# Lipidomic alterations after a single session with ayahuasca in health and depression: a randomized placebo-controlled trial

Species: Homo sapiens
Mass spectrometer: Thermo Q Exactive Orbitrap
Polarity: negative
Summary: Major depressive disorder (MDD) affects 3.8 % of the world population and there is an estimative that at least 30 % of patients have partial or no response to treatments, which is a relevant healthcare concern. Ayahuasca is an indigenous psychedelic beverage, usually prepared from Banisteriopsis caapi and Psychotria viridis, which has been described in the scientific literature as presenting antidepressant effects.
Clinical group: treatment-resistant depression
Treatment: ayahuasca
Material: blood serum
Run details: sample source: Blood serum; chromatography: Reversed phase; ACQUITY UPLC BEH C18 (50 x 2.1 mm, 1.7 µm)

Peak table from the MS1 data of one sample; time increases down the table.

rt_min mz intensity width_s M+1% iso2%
5.51 113.0609 8.9e4 15 - -
5.51 139.0764 8.6e4 9 - -
5.51 233.9785 7.8e4 21 - -
5.51 127.0764 6.9e4 17 - -
5.52 141.0112 2.5e5 21 - -
5.52 442.9797 1.1e5 18 - -
5.52 344.9989 1.1e5 6 - -
5.52 227.0923 8.9e4 14 - -
5.52 234.9285 7.5e4 14 - -
5.52 253.1444 7.4e4 37 - -
5.52 211.9315 7.2e4 12 - -
5.54 146.9597 1.0e5 4 - -
5.54 219.9990 7.9e4 6 - -
5.54 188.9718 7.7e4 23 - -
5.54 237.9505 6.8e4 6 - -
5.55 301.1657 1.1e5 12 - -
5.55 117.0558 9.9e4 19 - -
5.55 389.1821 7.1e4 12 - -
5.55 129.0195 7.0e4 7 - -
5.55 139.0231 6.9e4 20 - -
5.56 457.9982 9.2e4 40 - -
5.56 580.3517 8.1e4 6 - -
5.56 418.9130 7.6e4 7 - -
5.56 113.0245 6.8e4 10 - -
5.58 387.2027 7.7e4 29 - -
5.59 190.8946 1.5e5 8 - -
5.59 472.9170 6.7e4 5 - -
5.60 140.9721 1.2e5 27 - -
5.60 334.9926 9.2e4 6 - -
5.60 361.0123 9.0e4 12 - -
5.60 660.3490 7.1e4 9 - -
5.61 216.9944 2.9e5 13 - -
5.61 141.0124 1.9e5 7 - -
5.61 465.2797 9.8e4 13 - -
5.61 111.0200 8.2e4 25 - -
5.61 597.2177 7.2e4 15 - -
5.61 428.9149 6.9e4 36 - -
5.63 216.9853 8.5e4 4 - -
5.63 391.3156 7.7e4 15 - -
5.63 136.0166 6.6e4 8 - -
5.64 424.8562 7.1e4 23 - -
5.65 140.9863 8.4e4 15 - -
5.65 172.1061 8.1e4 17 - -
5.68 209.0044 8.0e4 27 - -
5.68 149.0607 7.2e4 10 - -
5.68 217.0209 6.8e4 12 - -
5.69 167.0713 7.0e4 4 - -
5.70 624.2360 8.9e4 12 - -
5.70 512.8384 7.1e4 21 - -
5.71 415.3064 2.4e5 7 - -
5.71 131.0615 7.0e4 15 - -
5.71 218.9632 6.7e4 51 - -
5.71 479.2863 6.5e4 4 - -
5.72 171.0200 1.0e5 45 - -
5.72 469.3111 7.8e4 38 - -
5.74 490.8726 7.7e4 8 - -
5.75 146.9610 1.0e5 9 - -
5.76 157.9942 6.5e4 7 - -
5.77 352.9486 7.0e4 15 - -
5.77 285.1344 6.9e4 12 - -
5.78 217.0171 1.5e5 18 - -
5.78 300.2625 8.0e4 50 - -
5.78 142.9097 7.2e4 46 - -
5.80 394.9812 1.3e5 20 - -
5.80 214.1896 7.7e4 5 - -
5.81 523.2562 1.1e5 7 - -
5.81 169.1234 8.4e4 13 - -
5.81 213.1134 7.3e4 16 - -
5.81 229.1441 7.0e4 14 - -
5.82 421.2993 1.1e5 7 - -
5.82 690.5599 1.0e5 5 - -
5.82 332.8839 8.2e4 6 - -
5.82 572.8045 7.5e4 7 - -
5.82 319.0337 7.0e4 7 - -
5.82 457.2295 7.0e4 6 - -
5.82 243.1964 6.7e4 10 - -
5.83 121.9441 3.3e5 118 - -
5.83 217.0137 3.0e5 32 - -
5.83 141.0626 1.2e5 6 - -
5.83 351.2516 7.9e4 7 - -
5.83 259.1552 7.9e4 32 - -
5.83 447.2710 6.8e4 7 - -
5.85 141.0225 2.5e5 49 - -
5.85 336.8938 8.6e4 31 - -
5.85 333.1555 8.0e4 10 - -
5.86 689.5577 2.4e5 7 - -
5.86 331.1763 9.6e4 54 - -
5.86 343.1760 7.3e4 10 - -
5.87 378.9850 9.6e4 76 - -
5.88 373.8974 1.6e5 116 - -
5.88 357.1919 8.4e4 12 - -
5.89 216.9943 2.7e5 4 - -
5.91 216.9884 1.3e5 9 - -
5.91 423.3842 8.6e4 71 - -
5.91 290.9058 8.1e4 40 - -
5.91 358.9458 6.6e4 9 - -
5.92 356.9769 8.2e4 28 - -
5.92 172.1060 7.3e4 10 - -
5.93 136.8631 8.4e4 32 - -
5.93 234.9286 7.3e4 26 - -
5.93 490.8735 6.8e4 4 - -
5.94 465.3347 1.2e5 23 - -
5.94 375.2026 6.7e4 32 - -
5.94 206.9803 6.5e4 25 - -
5.96 233.9785 8.6e4 67 - -
5.96 315.1812 6.9e4 10 - -
5.97 365.8886 1.1e5 21 - -
5.97 430.8354 8.8e4 37 - -
5.98 415.3066 2.8e5 9 26 -
5.99 372.8655 7.6e4 32 - -
5.99 361.1869 7.0e4 30 - -
5.99 111.0201 6.6e4 11 - -
6.00 237.9505 8.2e4 32 - -
6.02 227.0923 6.7e4 17 - -
6.03 197.9631 1.6e5 113 - -
6.03 217.0868 1.4e5 14 - -
6.03 141.0609 1.2e5 14 - -
6.03 216.9206 9.8e4 5 - -
6.03 364.9280 8.4e4 42 - -
6.03 140.9739 8.4e4 6 - -
6.04 541.3230 8.4e4 31 - -
6.05 146.9610 8.6e4 7 - -
6.05 149.0094 7.2e4 7 - -
6.07 209.9690 4.2e5 114 - -
6.07 442.8665 1.0e5 54 - -
6.08 203.0297 1.6e5 124 - -
6.08 140.9720 1.3e5 55 - -
6.08 391.3158 8.1e4 10 - -
6.08 472.9167 7.2e4 7 - -
6.08 146.9184 6.5e4 84 - -
6.09 309.2799 1.6e5 8 - -
6.09 209.0043 7.0e4 7 - -
6.10 469.8852 1.2e5 49 - -
6.10 591.2799 8.6e4 20 - -
6.10 149.0607 7.9e4 32 - -
6.10 512.8380 7.6e4 11 - -
6.10 283.1916 6.6e4 24 - -
6.12 480.3092 1.6e5 7 - -
6.12 216.9177 1.4e5 50 - -
6.12 371.1705 7.9e4 12 - -
6.14 173.0455 8.3e4 37 - -
6.14 327.2541 6.8e4 8 - -
6.15 141.0111 2.3e5 18 - -
6.15 141.0618 1.2e5 7 - -
6.15 141.0243 1.1e5 26 - -
6.15 165.0408 7.6e4 45 - -
6.15 572.8052 7.3e4 7 - -
6.16 216.9919 3.4e5 239 - -
6.16 348.8757 1.5e5 54 - -
6.16 604.3617 1.1e5 11 - -
6.16 375.1660 8.5e4 34 - -
6.16 259.1552 6.9e4 5 - -
6.16 412.8736 6.7e4 23 - -
6.18 189.0073 7.4e4 24 - -
6.18 406.9361 7.4e4 21 - -
6.19 141.0112 2.4e5 60 - -
6.19 274.9621 8.8e4 119 - -
6.19 157.0355 7.9e4 15 - -
6.19 224.0232 6.7e4 18 - -
6.20 407.2651 8.1e4 15 - -
6.20 418.9130 6.9e4 13 - -
6.21 289.9086 1.2e5 77 - -
6.21 543.2296 7.9e4 38 - -
6.21 391.3160 7.7e4 12 - -
6.21 229.1078 7.4e4 19 - -
6.21 333.1555 7.1e4 10 - -
6.23 216.9888 1.3e5 8 - -
6.23 465.2797 1.1e5 21 - -
6.24 241.1446 8.4e4 9 - -
6.24 301.1293 7.5e4 11 - -
6.24 161.0455 6.7e4 16 - -
6.25 217.0904 9.8e4 4 - -
6.25 408.8697 8.4e4 32 - -
6.25 122.0248 7.5e4 13 - -
6.25 316.9247 7.2e4 11 - -
6.26 253.1442 6.9e4 5 - -
6.26 293.9454 6.5e4 10 - -
6.29 217.0126 2.5e5 18 - -
6.29 146.9598 1.2e5 29 - -
6.29 146.9708 1.2e5 111 - -
6.29 465.3348 1.0e5 7 - -
6.29 255.1238 9.0e4 100 - -
6.29 508.3562 8.9e4 5 - -
6.29 329.1606 7.0e4 22 - -
6.29 361.1868 6.7e4 43 - -
6.30 141.0611 1.3e5 27 - -
6.30 221.9994 9.8e4 116 - -
6.30 352.9487 8.7e4 34 - -
6.31 369.3011 8.7e4 73 - -
6.31 188.9718 8.6e4 29 - -
6.31 387.2025 7.9e4 52 - -
6.31 257.1029 7.8e4 12 - -
6.31 178.1236 7.6e4 5 - -
6.31 183.0046 7.0e4 41 - -
6.32 357.1918 1.0e5 23 - -
6.32 347.8782 8.3e4 91 - -
6.32 116.0798 8.1e4 35 - -
6.32 173.0454 7.1e4 20 - -
6.32 415.2333 6.8e4 15 - -
6.32 163.0764 6.6e4 10 - -
6.34 130.9922 1.5e5 101 - -
6.34 225.1495 6.6e4 48 - -
6.34 197.1183 6.5e4 7 - -
6.35 285.2073 8.6e4 16 - -
6.35 131.0614 7.5e4 66 - -
6.35 343.0368 6.5e4 13 - -
6.36 541.3232 8.0e4 13 - -
6.36 127.0764 6.6e4 18 - -
6.37 424.8563 9.1e4 7 - -
6.37 229.1081 6.9e4 4 - -
6.37 213.1135 6.7e4 54 - -
6.39 619.2995 8.2e4 18 - -
6.39 129.0193 7.6e4 7 - -
6.40 555.3501 1.7e5 10 - -
6.40 117.0557 8.3e4 37 - -
6.40 431.2284 7.3e4 26 - -
6.41 217.0906 1.1e5 6 - -
6.42 146.9600 1.2e5 8 - -
6.42 236.9530 1.0e5 33 - -
6.42 140.9862 8.2e4 41 - -
6.43 318.0367 9.2e4 32 - -
6.43 225.1133 8.7e4 45 - -
6.43 492.2464 6.9e4 13 - -
6.43 280.2363 6.5e4 6 - -
6.45 165.0408 9.1e4 70 - -
6.47 141.0224 2.3e5 25 - -
6.47 271.1189 8.8e4 62 - -
6.48 136.8631 9.6e4 7 - -
6.49 123.0564 7.4e4 6 - -
6.49 375.1661 7.1e4 15 - -
6.49 189.9795 6.8e4 20 - -
6.51 216.9889 1.2e5 7 - -
6.51 219.9990 1.0e5 43 - -
6.51 457.9984 8.8e4 18 - -
6.51 259.1188 8.2e4 43 - -
6.51 229.1078 7.6e4 11 - -
6.51 222.9765 6.6e4 9 - -
6.52 217.0140 2.8e5 13 - -
6.52 118.0411 9.9e4 88 - -
6.52 245.1031 6.8e4 6 - -
6.54 408.8695 1.2e5 23 - -
6.54 139.0071 7.8e4 11 - -
6.54 234.9286 7.2e4 58 - -
6.54 163.0764 6.6e4 4 - -
6.56 385.9705 1.1e5 58 - -
6.56 255.9605 7.8e4 25 - -
6.57 146.9609 9.5e4 10 - -
6.57 237.9504 9.1e4 15 - -
6.57 229.1442 7.7e4 33 - -
6.57 227.0926 7.2e4 18 - -
6.57 167.0713 7.0e4 14 - -
6.58 256.9194 1.1e5 114 - -
6.58 372.8655 9.5e4 41 - -
6.58 251.1481 7.7e4 32 - -
6.59 216.9944 2.9e5 100 - -
6.59 141.0123 1.9e5 12 - -
6.59 225.1134 8.4e4 35 - -
6.61 328.9589 2.7e5 118 - -
6.61 435.8607 7.1e4 16 - -
6.61 463.2919 6.8e4 7 - -
6.62 216.9858 7.6e4 6 - -
6.62 572.8048 6.9e4 18 - -
6.62 157.0355 6.9e4 34 - -
6.62 417.2498 6.8e4 7 - -
6.63 580.3621 7.8e4 9 - -
6.63 298.1566 7.1e4 4 - -
6.64 311.2957 1.0e5 11 - -
6.64 597.2174 9.9e4 43 - -
6.64 490.8729 9.8e4 25 - -
6.64 469.3111 8.5e4 19 - -
6.64 140.9863 7.2e4 10 - -
6.65 415.2336 8.1e4 11 - -
6.65 406.9362 7.8e4 10 - -
6.67 217.0141 2.8e5 4 - -
6.68 141.0225 2.2e5 16 - -
6.68 147.9630 1.6e5 110 - -
6.68 230.0280 7.0e4 38 - -
6.68 157.9942 6.7e4 4 - -
6.68 418.9134 6.6e4 4 - -
6.69 149.0607 8.1e4 57 - -
6.69 290.9059 7.7e4 5 - -
6.70 216.9888 1.2e5 11 - -
6.70 333.1554 6.8e4 11 - -
6.70 225.1495 6.5e4 12 - -
6.72 140.9737 8.3e4 8 - -
6.73 329.1605 1.1e5 44 - -
6.74 217.0900 1.1e5 10 - -
6.75 412.9503 8.9e4 79 - -
6.75 428.9149 7.9e4 29 - -
6.75 285.2074 7.7e4 9 - -
6.75 517.0033 7.2e4 10 - -
6.75 217.0213 7.0e4 7 - -
6.75 550.8402 6.6e4 11 - -
6.76 148.9701 2.5e5 114 - -
6.76 113.0245 7.3e4 13 - -
6.76 122.0248 7.0e4 12 - -
6.76 331.1761 6.7e4 6 - -
6.76 343.1760 6.7e4 9 - -
6.78 287.9114 2.4e5 155 - -
6.78 140.9128 1.1e5 81 - -
6.78 229.0446 7.9e4 107 - -
6.79 217.0135 2.5e5 7 - -
6.79 139.0070 6.6e4 17 - -
6.79 301.1294 6.5e4 9 - -
6.81 457.9982 8.8e4 21 - -
6.81 189.0074 6.9e4 9 - -
6.83 276.9314 9.1e4 110 - -
6.83 423.3842 8.9e4 25 - -
6.83 216.9842 8.0e4 7 - -
6.83 161.0456 8.0e4 10 - -
6.83 140.9863 7.5e4 18 - -
6.84 139.0231 6.5e4 5 - -
6.85 141.0218 2.5e5 37 - -
6.85 492.2462 7.6e4 11 - -
6.85 230.0279 7.2e4 10 - -
6.86 142.9098 8.7e4 36 - -
6.86 237.9505 6.9e4 21 - -
6.86 211.9313 6.7e4 31 - -
6.86 283.1917 6.5e4 12 - -
6.88 249.1496 7.7e4 7 - -
6.89 418.9129 8.8e4 4 - -
6.89 219.9991 7.9e4 37 - -
6.89 316.9246 7.2e4 13 - -
6.90 355.9778 3.5e5 116 - -
6.90 336.9518 9.5e4 11 - -
6.91 508.3567 7.9e4 11 - -
6.91 157.9941 7.1e4 7 - -
6.92 227.0924 7.1e4 15 - -
6.92 300.2626 7.0e4 13 - -
6.94 465.3350 9.7e4 13 - -
6.94 345.1554 8.9e4 96 - -
6.94 301.1656 8.2e4 24 - -
6.94 290.9058 7.5e4 22 - -
6.94 407.2648 7.3e4 33 - -
6.94 127.9965 7.0e4 8 - -
6.95 217.0137 2.6e5 4 - -
6.95 343.1762 8.7e4 10 - -
6.95 364.9280 7.7e4 13 - -
6.96 624.2362 1.1e5 79 56 -
6.96 300.0806 9.9e4 9 - -
6.96 145.0870 8.5e4 37 - -
6.96 412.8741 8.0e4 6 - -
6.97 297.2800 1.6e5 11 - -
6.97 155.1077 9.8e4 93 - -
6.97 490.8730 7.7e4 29 - -
6.97 403.1968 7.2e4 13 - -
6.97 255.9606 6.8e4 5 - -
6.99 129.0194 7.5e4 10 - -
6.99 572.8046 7.1e4 24 - -
6.99 301.0776 6.7e4 22 - -
6.99 359.2078 6.7e4 13 - -
7.00 480.3095 8.5e4 7 - -
7.00 315.1813 6.7e4 4 - -
7.01 540.3256 1.7e5 4 - -
7.01 492.2468 9.4e4 7 - -
7.01 512.8379 8.3e4 6 - -
7.01 142.9097 7.0e4 4 - -
7.02 173.0454 6.8e4 27 - -
7.04 636.3494 2.8e5 10 36 -
7.04 146.9596 1.1e5 6 - -
7.04 530.3016 8.5e4 10 - -
7.04 182.9885 7.5e4 25 - -
7.05 548.2577 1.5e5 63 - -
7.05 465.2797 1.3e5 4 - -
7.05 270.8986 1.0e5 118 - -
7.05 201.1496 6.9e4 7 - -
7.06 224.0234 9.9e4 17 - -
7.06 569.2219 7.8e4 21 - -
7.06 113.0244 6.8e4 10 - -
7.09 140.9727 1.2e5 16 - -
7.09 430.8354 1.0e5 69 - -
7.10 141.0225 2.6e5 52 - -
7.10 403.3065 2.1e5 7 - -
7.10 111.0200 8.0e4 61 - -
7.10 513.3034 7.1e4 9 - -
7.10 283.1915 7.0e4 7 - -
7.11 285.2073 6.6e4 18 - -
7.12 216.9190 1.4e5 21 - -
7.12 233.9785 7.6e4 18 - -
7.14 175.0975 8.8e4 95 - -
7.14 142.9097 8.7e4 17 - -
7.14 372.8655 7.8e4 27 - -
7.14 216.9847 6.8e4 16 - -
7.15 141.0111 2.4e5 5 - -
7.15 216.9156 1.0e5 13 - -
7.15 161.0455 6.7e4 7 - -
7.15 136.0166 6.6e4 16 - -
7.16 366.8858 2.2e5 119 - -
7.16 275.0263 8.8e4 35 - -
7.16 378.9849 8.5e4 17 - -
7.16 259.1186 6.7e4 4 - -
7.17 371.8682 1.2e5 107 - -
7.17 375.2027 7.8e4 13 - -
7.17 465.3517 7.2e4 15 - -
7.17 237.9504 6.7e4 4 - -
7.18 146.9599 1.2e5 13 - -
7.18 186.1136 1.2e5 22 - -
7.18 846.6124 7.2e4 18 - -
7.18 230.0280 7.1e4 26 - -
7.22 407.2822 9.5e4 16 - -
